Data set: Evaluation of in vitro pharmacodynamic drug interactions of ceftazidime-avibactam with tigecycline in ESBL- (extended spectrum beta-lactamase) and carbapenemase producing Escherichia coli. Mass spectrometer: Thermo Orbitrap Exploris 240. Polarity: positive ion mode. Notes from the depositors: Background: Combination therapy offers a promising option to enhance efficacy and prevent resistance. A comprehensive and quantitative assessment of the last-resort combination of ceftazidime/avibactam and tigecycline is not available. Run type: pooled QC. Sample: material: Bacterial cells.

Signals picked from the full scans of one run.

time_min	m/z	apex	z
6.89	398.1686	4.8e6	1
6.89	213.1596	4.5e6	-
6.89	572.3283	3.2e6	1
6.89	475.2759	3.0e6	1
6.89	365.1793	2.3e6	-
6.89	185.1647	2.0e6	-
6.89	74.0784	1.2e6	-
6.89	182.0810	1.2e6	-
6.89	247.1286	8.5e5	-
6.89	68.0493	7.5e5	-
6.89	574.3443	7.3e5	-
6.90	318.1446	6.1e6	1
6.90	228.4164	1.4e6	-
6.90	677.3495	1.3e6	-
6.90	517.2974	9.4e5	-
6.90	148.0603	9.2e5	-
6.90	493.2651	8.4e5	-
6.92	116.0870	4.3e6	-
6.92	458.1920	3.7e6	1
6.92	116.0751	3.3e6	-
6.92	143.1178	2.4e6	-
6.92	116.0546	2.2e6	-
6.92	116.0800	1.4e6	-
6.92	312.1665	1.3e6	-
6.92	739.3838	1.3e6	-
6.92	592.3543	7.6e5	-
6.93	700.3862	1.7e6	1
6.93	396.1527	1.5e6	-
6.93	68.0494	9.9e5	-
6.93	400.2551	7.6e5	-
6.93	412.2189	7.2e5	-
6.95	715.3861	5.7e6	1
6.95	380.1789	5.5e6	1
6.95	570.3123	1.9e6	1
6.95	271.1287	1.6e6	-
6.95	744.4128	1.4e6	1
6.95	70.0664	1.2e6	-
6.95	399.2348	1.1e6	-
6.95	515.2817	1.1e6	-
6.95	359.1941	1.0e6	-
6.95	235.1188	7.2e5	-
6.96	346.1970	3.3e6	1
6.96	503.2707	1.2e6	-
6.96	373.2807	7.1e5	-
6.96	636.3264	7.0e5	-
6.98	272.1603	7.3e6	1
6.98	409.2055	1.6e6	-
6.98	521.2594	6.3e5	-
6.99	116.0535	2.2e6	-
6.99	275.1236	2.1e6	-
6.99	240.1341	2.0e6	-
6.99	366.1768	1.8e6	1
6.99	442.1968	1.7e6	1
6.99	451.2185	1.2e6	-
6.99	240.1171	8.1e5	-
6.99	469.2037	6.7e5	-
7.01	90.0548	2.0e6	-
7.01	116.0553	1.2e6	-
7.01	513.2376	9.9e5	-
7.03	400.2188	1.9e6	1
7.04	187.1076	3.3e6	1
7.04	495.2445	2.5e6	1
7.04	388.2270	1.8e6	-
7.04	507.2444	1.7e6	1
7.04	491.2530	1.0e6	1
7.04	431.2496	8.7e5	-
7.04	177.1021	8.4e5	-
7.04	301.1190	7.9e5	-
7.06	281.1605	3.3e6	1
7.06	347.1712	6.4e5	-
7.07	599.3390	1.5e6	-
7.07	509.2603	1.0e6	1
7.09	378.1691	4.5e6	1
7.09	267.1337	1.4e6	1
7.09	246.1446	1.3e6	-
7.09	317.1816	6.8e5	-
7.09	443.2610	6.1e5	-
7.10	382.1970	4.5e6	1
7.10	339.1662	8.9e5	-
7.10	310.1759	6.5e5	-
7.10	374.1920	6.3e5	-
7.12	90.0548	2.4e6	-
7.12	217.1181	1.5e6	-
7.12	566.2925	1.1e6	1
7.12	302.1820	1.0e6	-
7.12	470.2604	1.0e6	-
7.12	417.1799	8.9e5	1
7.12	459.2558	7.3e5	1
7.12	286.1758	6.3e5	-
7.14	104.0527	2.2e6	-
7.14	496.2873	1.9e6	1
7.14	477.2372	1.1e6	-
7.14	173.0919	9.4e5	-
7.14	102.0548	7.0e5	-
7.14	353.1816	6.7e5	-
7.15	272.1967	6.6e6	1
7.15	399.2348	6.4e6	1
7.15	358.1605	2.0e6	1
7.15	371.2286	1.3e6	1
7.15	489.2550	1.1e6	1
